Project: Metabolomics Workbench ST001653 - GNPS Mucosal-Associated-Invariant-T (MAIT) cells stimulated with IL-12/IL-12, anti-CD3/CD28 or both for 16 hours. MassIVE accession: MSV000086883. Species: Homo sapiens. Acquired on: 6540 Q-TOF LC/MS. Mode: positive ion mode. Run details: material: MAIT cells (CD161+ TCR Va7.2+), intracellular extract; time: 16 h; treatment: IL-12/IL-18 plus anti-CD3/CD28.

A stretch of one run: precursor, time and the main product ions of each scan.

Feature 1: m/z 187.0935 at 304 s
72.0884 12
72.9355 56
81.9489 96
81.9714 14
81.9948 9
97.0257 40
100.9559 69
101.9655 100
102.9510 20
118.0834 82
118.1139 17
152.9733 91
153.0230 5
162.1327 9

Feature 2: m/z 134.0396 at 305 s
60.9849 64
61.0197 4
63.0021 25
63.0474 3
75.0004 94
78.9521 13
82.9786 93
83.0114 5
92.8965 32
94.9965 100
95.0388 5
118.9188 92
120.0961 14

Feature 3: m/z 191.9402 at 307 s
62.0575 22
90.0460 57
90.0762 9
94.0394 84
94.0820 5
97.0202 4
122.9691 39
134.8892 100
134.9384 7
135.0410 51
152.8995 35
177.0234 4

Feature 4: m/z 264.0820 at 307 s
135.9156 10
188.9001 100
195.8936 65
198.9257 91
199.0064 4
206.8847 75
215.8659 98
240.0786 14
241.9565 15
241.9855 16

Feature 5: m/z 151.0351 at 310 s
66.0193 5
66.9315 13
66.9541 2
67.9458 11
68.0163 25
68.9819 100
69.0155 4
69.9815 7
72.9349 4
82.0124 18
86.9929 15
87.0185 2
96.0528 1
104.9579 21

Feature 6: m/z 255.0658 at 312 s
73.0294 97
73.0540 9
84.9599 100
84.9882 5
85.0052 5
123.0526 27
182.1160 75
182.1557 6
198.9313 96

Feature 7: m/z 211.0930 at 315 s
62.9866 9
82.0452 6
94.9649 44
96.9623 43
106.0318 6
111.8879 23
122.9690 52
123.1161 47
124.9164 63
138.9641 76
139.0843 8
152.9779 100
153.0282 8
156.0774 30

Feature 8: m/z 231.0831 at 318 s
62.9314 8
84.9584 100
84.9957 8
85.0280 99
98.9752 21
100.9908 61
125.0398 22
132.9014 16
145.0161 56
147.9255 31
150.9149 24
172.9417 36
173.0271 19
231.0841 52

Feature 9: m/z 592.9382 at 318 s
80.9447 45
98.0303 13
136.0614 58
137.0644 52
152.0581 22
179.0661 24
252.9017 6
279.7422 28
424.8001 12
454.0820 10
487.3092 27
493.2125 33
531.6611 7
560.9187 100

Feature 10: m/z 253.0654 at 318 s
95.0817 61
163.8373 88
163.8920 9
170.0256 100
170.0588 10
170.0912 5
208.9808 38
214.9129 31
237.2587 9

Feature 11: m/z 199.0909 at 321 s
62.0609 71
84.9582 16
96.9601 29
102.0885 52
102.1195 3
111.0088 100
111.0407 9
113.9609 29
116.9206 32
139.0725 17
139.1718 10
140.9556 43

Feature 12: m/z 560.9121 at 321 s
108.0029 15
108.0318 3
136.0615 100
136.1106 5
147.0335 3
163.9083 3
194.9461 4
430.8359 29
430.9260 2
458.7641 7
481.9581 18
537.2985 5
560.9132 6

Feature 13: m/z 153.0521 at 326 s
66.0435 15
67.0190 44
67.0566 2
69.0166 23
70.9821 86
71.0021 11
71.0278 3
75.0316 25
75.0896 10
78.9660 35
104.9567 100
104.9992 8
110.0683 49
111.0631 7

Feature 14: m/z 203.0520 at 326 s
61.8919 10
82.0644 6
83.0824 34
115.9549 74
122.8953 7
153.9160 20
162.0338 100
170.1155 94
170.1777 5
185.0357 13

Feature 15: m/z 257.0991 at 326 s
82.9791 63
84.9584 100
84.9988 4
129.8763 19
156.0094 36
156.0426 5
166.0968 63
172.8573 26
173.9979 45
198.9296 15
200.8976 2
250.7357 2

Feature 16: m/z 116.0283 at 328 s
60.9366 20
60.9870 66
69.0773 4
70.0641 70
70.0989 2
72.0788 6
75.0012 100
75.0253 22
92.0498 45

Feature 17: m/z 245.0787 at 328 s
76.9281 61
92.9663 48
110.0065 100
114.9449 92
114.9917 6
129.0344 7
130.0368 7
157.9353 30
171.1186 16
189.1869 6
194.9656 53
194.9973 7
215.0870 40
230.0282 35

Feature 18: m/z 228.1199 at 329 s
72.9861 44
73.0098 4
73.0211 3
84.9599 100
84.9989 5
85.9902 13
98.9696 45
99.0041 3
105.0721 14
124.0601 64
124.1016 3
129.9171 29
156.8665 27
156.8880 80

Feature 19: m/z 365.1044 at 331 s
122.9300 24
178.0658 39
183.0003 12
196.8878 23
198.9005 44
281.9424 39
301.8029 100
301.8379 16
303.0067 43
311.8587 41
330.8268 60
330.8586 14
349.0526 86
350.7812 92

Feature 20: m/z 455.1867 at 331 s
111.0796 23
136.0656 23
252.9035 34
311.3109 16
343.9326 100
343.9859 14
344.0164 11
370.7856 31
372.8677 52
375.1692 72
375.2097 9
392.7674 77
407.9951 11
455.1834 82

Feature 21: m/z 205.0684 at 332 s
70.0650 100
70.0930 7
91.9590 19
96.0427 17
136.0620 16
178.0700 25
180.1640 4
188.9053 65
188.9736 4

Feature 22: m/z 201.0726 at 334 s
62.0572 7
66.0840 15
102.0908 89
118.9626 23
120.9527 72
121.0013 5
121.0242 6
125.0586 100
142.1207 20
143.0007 17
146.1154 30
148.1396 3
157.0502 40
157.1004 3

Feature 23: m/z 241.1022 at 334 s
70.0640 14
73.0447 11
87.9803 85
87.9987 20
88.0171 6
94.1177 14
109.0498 27
149.0391 15
149.0518 9
157.0233 100
181.9314 47
206.8934 100
206.9264 16
229.8615 28

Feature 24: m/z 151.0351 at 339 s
66.0193 36
66.9470 33
67.0196 67
67.0538 5
68.9818 65
69.0050 6
79.9918 33
87.9931 41
88.0401 3
104.9573 50
110.0062 100
110.0611 4
110.0837 29
120.9527 54

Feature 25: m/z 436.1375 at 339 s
84.0422 100
179.0460 61
181.0434 19
202.9637 19
226.7781 14
290.0837 23
356.7492 53
375.2093 16
377.7373 46
383.7710 63
400.6941 32
400.7256 54
404.7070 19
418.4530 26

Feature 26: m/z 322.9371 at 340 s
68.9559 16
81.0679 100
81.1150 5
135.9685 15
136.0617 30
136.1633 3
155.0693 50
161.1473 5
175.8472 8
178.0707 37
255.8160 19
257.0212 4
266.8780 15
276.6956 5

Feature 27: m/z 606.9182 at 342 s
80.9469 18
135.0288 20
136.0605 100
137.0561 47
192.0501 28
218.0685 23
231.0722 25
437.9109 19
476.9447 15
493.0251 21
502.7916 11
530.6726 32
530.7238 26
571.9035 44

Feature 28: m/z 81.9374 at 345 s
68.1120 23
68.3592 21
81.9385 100

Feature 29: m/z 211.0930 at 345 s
84.9598 100
86.0735 4
98.0342 21
98.9703 32
105.0320 49
105.0875 4
105.1149 9
126.9246 21
133.9081 91
142.8568 11
150.9277 58
150.9631 5
176.8842 39
203.8031 35

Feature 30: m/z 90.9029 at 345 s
60.9849 33
62.9821 100
63.0059 13
86.3125 3

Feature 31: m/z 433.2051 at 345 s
64.0151 100
87.9121 10
122.0564 26
144.0104 97
144.0451 7
155.0685 39
246.9514 15
262.7991 19
289.0779 14
293.1214 12
324.7989 23
327.8050 8
343.3052 20
433.2004 90

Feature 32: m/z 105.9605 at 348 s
61.0448 5
64.0250 19
65.0394 100
65.0738 4
80.0471 68
80.0719 10
80.0902 5

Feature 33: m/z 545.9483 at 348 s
136.0585 78
136.0808 16
280.1873 25
416.8296 23
418.7039 89
432.4024 18
437.3872 83
445.2633 34
491.8163 33
502.7675 26
502.9486 45
510.9548 100
528.8101 26
545.9407 49

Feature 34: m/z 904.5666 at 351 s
60.9743 25
96.9205 45
551.0217 10
798.2008 46
801.8245 16
802.4391 100
802.5156 11
832.7057 21
833.0775 66
836.9816 30
842.5011 21
861.6516 11
864.5092 62
897.1016 18

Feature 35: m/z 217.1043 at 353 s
72.0799 35
80.9474 32
99.0439 28
109.9534 24
110.9743 21
112.9888 14
115.0062 100
115.0509 7
116.9298 10
136.9170 21
136.9400 4
171.0315 70
173.0509 27
181.8624 23

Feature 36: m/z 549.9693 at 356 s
136.0612 33
209.0063 15
378.8923 100
401.7076 11
412.8248 12
451.9875 38
471.3683 13
484.7868 10
488.7157 21
498.7856 17
516.1747 22
518.3661 33
531.9583 42
532.0031 12

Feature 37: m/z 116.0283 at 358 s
60.9852 45
70.0650 31
70.0949 2
72.9367 23
72.9875 27
73.0261 18
74.9310 6
75.0012 100
75.0507 1
86.0147 62
86.0670 2
90.9029 31
103.8534 2

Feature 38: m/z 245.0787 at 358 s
68.9819 17
72.0803 15
74.9284 31
84.9581 100
86.0952 79
86.1155 15
136.9997 25
155.1160 46
172.8594 43
188.9027 16
194.8655 77
201.8599 29
206.9381 15
210.9663 12

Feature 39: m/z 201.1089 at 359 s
62.0597 28
83.0828 31
96.9587 4
102.0924 100
106.9893 2
114.9615 23
114.9929 1
123.1155 6
140.0322 5
172.8612 19

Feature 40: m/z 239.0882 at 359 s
113.9723 100
114.0119 7
114.0262 3
154.9151 44
170.9137 67
172.8605 49
172.8981 5
182.8733 4
223.8714 100
223.9274 5

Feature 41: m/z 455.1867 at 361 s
135.1301 10
135.1422 6
136.0599 52
136.1024 7
136.1254 1
258.9337 26
270.7708 32
371.2747 4
378.7151 33
380.7161 21
384.3223 4
386.7603 17
393.9563 3
455.1893 100

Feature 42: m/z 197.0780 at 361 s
89.9387 69
96.9587 71
116.9094 61
117.9328 41
119.0469 70
120.9518 100
133.1196 11
138.9610 61
145.1629 16
156.9283 73
163.9765 57
166.8937 72
168.1640 93
179.9120 29

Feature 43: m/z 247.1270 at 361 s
74.0239 100
74.0730 3
86.0944 17
86.1194 1
110.0973 5
126.0356 23
162.9491 11
166.8627 10
172.9933 2
182.9321 57
182.9697 5
198.9301 20
212.9454 20

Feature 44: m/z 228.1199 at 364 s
83.9629 74
84.9593 100
110.9494 97
140.9328 70
141.0542 8
156.8912 21
212.9412 55
222.1844 34

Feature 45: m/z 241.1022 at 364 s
74.9307 33
163.9188 39
169.9297 82
169.9871 5
173.0380 15
200.1163 79
200.1776 4
205.0792 77
225.0631 100

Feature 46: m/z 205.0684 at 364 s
76.0757 100
110.0649 16
131.1520 8
131.1679 2
138.9611 52
140.9586 24
176.8984 22

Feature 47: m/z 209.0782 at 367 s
96.9369 100
96.9791 8
98.9744 73
103.1177 7
116.8583 2
138.9611 63
149.9041 70
149.9535 5
152.9802 6
167.0576 59
193.8252 13
197.8685 38
197.9005 10
202.0083 5

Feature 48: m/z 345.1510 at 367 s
148.0611 35
177.0629 100
177.0900 29
257.8550 77
257.9040 7
271.1046 50
293.8188 72
299.7871 35
345.1480 92

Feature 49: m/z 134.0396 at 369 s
65.0126 26
67.0289 40
67.0482 6
67.0708 2
92.9007 100
92.9349 4
92.9540 3
93.0925 3
94.0906 17
94.8966 8
118.9184 41

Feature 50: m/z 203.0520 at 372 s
70.0636 68
76.9267 22
84.0816 22
96.9609 100
113.9753 26
131.9288 5
152.9722 8

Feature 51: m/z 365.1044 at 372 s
81.0312 100
81.0829 5
176.9124 31
217.8631 10
222.7690 6
285.7818 27
303.8012 8
311.8277 52
338.3848 25
347.8100 21
347.8683 5

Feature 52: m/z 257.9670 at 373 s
64.9463 34
76.9175 13
84.0454 9
95.0586 91
95.1005 6
109.0870 33
128.0703 91
128.9431 100
129.9323 8
157.0163 74
157.0426 10
217.9407 26
224.9373 53

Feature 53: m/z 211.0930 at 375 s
72.9352 61
72.9830 5
84.9586 20
102.9431 19
121.9506 64
122.9660 32
140.9309 43
152.9785 100
153.0401 6
154.0261 19
163.9941 50
196.0970 42

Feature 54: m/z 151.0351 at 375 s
66.0185 54
66.0523 3
68.9328 6
68.9828 100
69.0297 1
69.0979 4
69.9804 10
70.9853 19
104.9554 18
105.0228 3
110.0094 45
110.0663 2
112.9209 18
113.0071 17

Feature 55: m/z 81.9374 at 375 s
65.9637 88
81.9352 100

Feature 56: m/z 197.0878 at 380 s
72.9384 24
84.9595 46
85.0120 10
96.9584 26
103.8566 8
110.9596 14
113.9846 46
114.0286 2
116.9749 32
117.0193 2
122.9477 100
122.9918 6
138.9619 78
150.9604 30

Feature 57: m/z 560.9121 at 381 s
69.0660 57
84.0429 100
123.1075 13
134.1315 23
360.9393 53
427.1949 16
427.7927 26
436.1685 98
471.0967 44
471.1467 60
489.5412 54
495.0973 25
503.9395 72
560.9152 44

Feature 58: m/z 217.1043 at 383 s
70.9791 90
71.0165 3
84.9579 100
84.9956 6
111.0446 57
111.0833 3
115.0043 40
115.0563 3
136.9311 10
173.0465 58
173.1032 4
178.9077 13
198.9280 31
217.1007 26

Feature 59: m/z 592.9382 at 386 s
90.9739 31
136.0601 95
139.0692 22
152.0549 100
437.2520 60
451.8035 21
465.7734 24
474.8785 42
509.3857 24
518.6996 64
540.7325 56
556.6649 38
557.6464 41
561.9035 67

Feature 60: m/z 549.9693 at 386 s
97.0276 48
136.0616 35
232.0847 28
378.8949 11
379.8127 28
380.4634 12
423.6819 36
424.2689 15
446.3751 10
461.6783 34
464.1461 29
466.1611 100
531.9570 13
534.7235 32

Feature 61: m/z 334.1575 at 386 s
84.9588 38
165.8711 9
175.0694 74
175.1284 7
205.8579 45
227.0855 9
227.1006 3
266.3134 90
276.9030 40
276.9342 8
296.3373 100
301.2057 13
301.2713 5
323.0634 12

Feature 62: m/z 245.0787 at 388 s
60.0536 100
60.0670 19
98.9765 58
116.1051 91
153.9989 55
156.9764 39
172.8599 77
188.0867 71
188.1281 6
209.1613 80
209.1915 11
209.2139 4
218.8682 97
242.7986 27

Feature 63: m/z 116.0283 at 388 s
70.0631 45
72.9875 71
73.0216 4
75.0016 100
75.0386 4
90.9046 24
91.9210 15

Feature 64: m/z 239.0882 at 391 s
74.9292 73
113.9629 36
122.0792 20
136.0586 23
136.9924 8
138.9840 100
140.9608 43
150.9152 52
154.9799 9
157.0699 8
172.8594 24
178.8994 44
182.9719 20
223.0919 38

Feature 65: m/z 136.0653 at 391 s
60.0237 5
71.0960 8
81.9362 100
81.9667 6
81.9884 2
106.0488 6
118.9187 47
118.9815 2
121.0425 41
121.0816 4
125.9578 43

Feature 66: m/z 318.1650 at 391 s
68.9830 26
69.0091 2
86.0957 100
134.9294 14
154.0837 21
192.8394 28
195.1168 9
218.2456 12
234.0464 6
236.8331 36
245.7317 10
258.8494 17
277.9078 12
278.1706 2

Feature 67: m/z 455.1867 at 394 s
84.0796 44
84.1132 3
97.9916 4
126.0269 4
136.0592 9
333.6561 7
350.7794 28
357.4163 5
360.7540 15
366.3747 6
367.0949 3
399.2566 2
422.1798 5
455.1844 100

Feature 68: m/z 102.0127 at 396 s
60.9859 100
61.0586 2
62.9817 34
63.0254 2
70.0638 6
77.0384 15
77.0644 2
98.0099 1

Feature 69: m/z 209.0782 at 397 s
93.9658 100
94.0020 8
122.9691 22
122.9879 7
132.9025 37
138.9615 56
138.9915 6
149.9059 54
149.9495 3
154.8133 8
155.0806 29
169.9826 5
170.0980 21
170.1368 3

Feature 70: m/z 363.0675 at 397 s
84.0816 40
84.9584 31
134.0297 30
142.9381 52
152.0544 28
179.0712 31
224.8216 50
245.8780 42
267.8065 25
268.8419 25
270.2980 100
303.7743 27
305.7684 31
347.7823 64

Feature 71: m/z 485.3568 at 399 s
136.0600 12
184.1700 18
186.1685 15
285.1810 17
330.2673 32
330.3210 3
347.7174 13
372.7880 21
382.8257 17
417.8274 6
427.8310 14
428.7063 8
468.2764 5
485.3563 100

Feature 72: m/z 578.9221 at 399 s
136.0607 10
136.1113 15
236.2179 14
283.3340 17
309.0634 28
365.7679 15
407.8450 35
421.4188 9
429.3984 18
431.8369 27
470.1740 34
521.2280 14
522.8374 100
542.8948 30

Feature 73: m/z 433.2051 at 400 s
135.0535 58
155.0711 60
230.0838 43
236.0836 38
258.8298 12
348.8682 100
351.7479 52
352.6913 77
352.8665 44
354.9528 13
356.2307 69
370.7373 34
386.8828 15
430.7979 12

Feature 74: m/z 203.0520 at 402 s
84.0422 100
84.0793 69
89.0185 5
112.1087 13
118.9183 60
120.9506 54
137.9614 97
154.9753 36

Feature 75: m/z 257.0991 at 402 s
129.8791 23
172.8601 57
172.9101 3
198.9300 100
233.7993 11

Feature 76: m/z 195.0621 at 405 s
93.1295 11
108.9592 17
113.9360 19
120.9521 31
120.9784 4
134.1290 7
134.8895 24
134.9205 30
138.9157 34
138.9650 100
149.9072 40
149.9579 3
152.9319 67
156.0600 2

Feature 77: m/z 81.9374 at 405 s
66.6102 6
73.9484 3
81.9368 100

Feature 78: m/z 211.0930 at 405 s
76.0334 9
84.9573 27
95.0841 47
96.9571 45
101.9381 100
120.9520 11
122.9695 41
124.0053 40
128.9618 44
138.9601 69
152.9764 16
182.9350 38
183.0196 10
211.0936 7

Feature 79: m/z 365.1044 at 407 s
148.0585 41
184.1637 13
185.0434 100
185.0998 8
202.8958 41
203.0495 46
204.0553 20
230.8381 26
269.8340 11
300.8748 29
301.8047 33
313.7838 16
321.2103 29
323.8778 18

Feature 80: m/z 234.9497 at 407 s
72.0805 41
107.0216 13
133.0652 82
133.0955 9
138.9635 100
139.0117 9
145.8469 5
165.9356 77
165.9708 8
167.9115 5
175.9194 60
178.2038 27
204.1208 5
232.8989 10

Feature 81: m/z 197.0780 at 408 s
87.9603 100
113.9600 17
114.9229 36
115.0519 3
116.9760 32
140.9540 16
141.0000 1
155.0966 4
156.0861 22
171.0924 13

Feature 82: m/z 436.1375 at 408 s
136.0607 100
136.0948 9
155.0711 43
180.0507 35
180.1127 10
187.2273 3
243.8614 7
308.8652 29
321.8775 12
343.0755 15
354.6961 19
400.7183 20
400.8294 18
426.2173 22

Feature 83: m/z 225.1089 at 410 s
90.9754 45
97.0635 100
124.0285 48
138.9639 79
138.9912 9
150.8892 65
156.8634 47
162.8969 95
162.9712 6
164.0736 41
164.1022 5
166.9561 47
170.9107 20
186.8306 64

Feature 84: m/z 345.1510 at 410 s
170.9677 22
182.9112 30
212.8661 73
214.8414 85
214.9197 39
239.8001 22
256.9185 12
268.8916 17
277.1174 11
277.1711 13
288.2276 10
301.8909 27
310.8712 57
345.1544 100

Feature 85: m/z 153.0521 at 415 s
68.0178 55
68.0407 26
68.0515 13
86.9472 100
87.0021 4
92.9658 19
104.9605 91
110.0705 21
118.9189 60

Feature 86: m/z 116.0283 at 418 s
70.0676 36
76.9283 95
92.0483 100
101.9373 32

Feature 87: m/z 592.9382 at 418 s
136.0593 60
152.0566 100
152.0914 10
248.0737 13
447.8881 22
529.6998 41
537.2421 10
542.8954 36
549.7949 17
560.9084 48
561.2795 13
561.9039 10
569.2555 63
575.6348 23

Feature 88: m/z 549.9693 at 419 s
136.0611 100
137.0649 25
137.1111 2
368.9226 3
378.8929 43
405.3080 8
407.7617 6
446.9194 11
446.9488 3
515.1454 24
515.6934 6
549.9668 19

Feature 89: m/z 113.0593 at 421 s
70.0637 100
70.9394 25
71.9525 62
72.9358 68
73.0479 4
74.8941 14
86.0183 45
88.0730 25
95.0468 38

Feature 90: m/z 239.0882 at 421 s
84.9577 100
85.0020 4
101.0371 23
156.9594 16
160.9152 76
175.1145 88
213.8869 95
213.9307 10
221.0669 8

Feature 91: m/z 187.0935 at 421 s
72.9379 74
88.0775 97
88.1109 4
100.9531 87
100.9741 7
101.9616 100
102.0501 98
102.0880 9
102.9634 25
103.9594 17
115.0452 23
152.9011 41
